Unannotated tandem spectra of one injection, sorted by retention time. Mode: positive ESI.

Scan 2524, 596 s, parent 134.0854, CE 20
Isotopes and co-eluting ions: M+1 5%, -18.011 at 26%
70.0678 ... 95 / 71.0519 ... 100 / 86.0637 ... 22 / 88.0792 ... 61 / 90.0586 ... 41 / 132.0804 ... 32

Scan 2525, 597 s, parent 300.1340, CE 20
74.0628 ... 28 / 102.0584 ... 20 / 120.0695 ... 100 / 121.0729 ... 4

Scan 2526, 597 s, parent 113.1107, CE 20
70.0682 ... 75 / 95.0657 ... 36 / 113.1113 ... 100

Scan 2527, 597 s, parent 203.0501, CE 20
85.0322 ... 100

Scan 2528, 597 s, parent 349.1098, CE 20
169.0404 ... 100

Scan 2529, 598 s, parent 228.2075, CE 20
70.0680 ... 27 / 169.0394 ... 100

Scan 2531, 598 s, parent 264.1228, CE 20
132.0809 ... 100

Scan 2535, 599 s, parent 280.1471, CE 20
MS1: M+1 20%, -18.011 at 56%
72.0840 ... 27 / 118.0899 ... 16 / 120.0696 ... 16 / 198.1174 ... 16 / 216.1281 ... 48 / 244.1229 ... 34 / 262.1341 ... 100 / 263.1393 ... 18

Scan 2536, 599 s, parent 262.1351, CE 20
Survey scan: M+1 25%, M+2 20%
132.0820 ... 100

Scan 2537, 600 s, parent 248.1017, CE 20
107.0521 ... 39 / 246.2120 ... 100

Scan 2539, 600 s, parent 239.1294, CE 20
74.0627 ... 44 / 102.0584 ... 25 / 120.0693 ... 100 / 121.0720 ... 4

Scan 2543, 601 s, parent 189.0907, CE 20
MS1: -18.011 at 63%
84.0842 ... 100 / 127.0906 ... 64 / 132.0821 ... 67

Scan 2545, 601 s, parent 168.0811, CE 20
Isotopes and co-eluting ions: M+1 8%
68.0524 ... 2 / 95.0637 ... 100 / 96.0680 ... 7 / 97.0790 ... 2 / 124.0912 ... 10 / 168.0816 ... 21

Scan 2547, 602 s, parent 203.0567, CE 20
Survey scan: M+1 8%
85.0313 ... 100 / 203.0558 ... 28

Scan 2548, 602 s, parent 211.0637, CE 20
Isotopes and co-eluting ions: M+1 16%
72.0838 ... 74 / 90.0943 ... 100 / 197.0996 ... 86 / 211.0628 ... 77

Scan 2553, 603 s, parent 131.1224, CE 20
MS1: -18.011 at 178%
72.0833 ... 100 / 86.0635 ... 56 / 90.0583 ... 77

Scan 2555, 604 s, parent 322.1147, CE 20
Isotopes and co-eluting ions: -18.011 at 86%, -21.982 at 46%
120.0695 ... 8 / 142.0516 ... 100 / 203.0578 ... 66

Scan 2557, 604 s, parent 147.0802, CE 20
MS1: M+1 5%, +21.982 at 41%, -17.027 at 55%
84.0474 ... 100 / 130.0543 ... 31

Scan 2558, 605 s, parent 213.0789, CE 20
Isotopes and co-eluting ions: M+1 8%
197.0985 ... 70 / 213.0782 ... 100

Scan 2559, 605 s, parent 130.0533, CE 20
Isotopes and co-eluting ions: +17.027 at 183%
72.0832 ... 36 / 84.0473 ... 100 / 86.0994 ... 34

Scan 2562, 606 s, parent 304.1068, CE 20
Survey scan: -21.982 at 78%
110.0639 ... 100

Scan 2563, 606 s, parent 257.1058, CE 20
127.0541 ... 100

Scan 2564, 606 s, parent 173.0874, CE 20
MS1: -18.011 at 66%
118.0900 ... 100

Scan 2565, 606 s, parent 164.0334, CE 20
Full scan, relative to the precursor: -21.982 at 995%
103.0431 ... 53 / 162.1176 ... 100

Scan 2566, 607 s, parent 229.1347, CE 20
70.0683 ... 100

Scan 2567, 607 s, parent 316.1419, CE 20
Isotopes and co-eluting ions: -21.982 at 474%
95.0634 ... 20 / 147.0786 ... 20 / 152.0368 ... 30 / 168.0814 ... 100 / 169.0628 ... 65 / 316.1418 ... 31

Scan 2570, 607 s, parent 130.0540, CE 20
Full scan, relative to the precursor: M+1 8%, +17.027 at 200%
72.0846 ... 15 / 84.0476 ... 100 / 85.0529 ... 11

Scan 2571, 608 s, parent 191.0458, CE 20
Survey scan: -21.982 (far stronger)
109.0683 ... 100

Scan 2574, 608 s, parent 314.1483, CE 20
95.0643 ... 12 / 147.0804 ... 11 / 151.0519 ... 25 / 152.0364 ... 20 / 168.0811 ... 66 / 169.0631 ... 100

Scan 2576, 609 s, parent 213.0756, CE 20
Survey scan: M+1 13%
90.0945 ... 93 / 197.0992 ... 100

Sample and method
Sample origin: Homo sapiens
Instrument: Bruker Impact II QqTOF
Material: serum
Method: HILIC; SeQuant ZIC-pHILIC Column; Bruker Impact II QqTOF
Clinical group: compensated NAFLD-related cirrhosis
This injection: chromatography: HILIC; SeQuant ZIC-pHILIC Column
Project: Cirrhosis-related metabolomics study
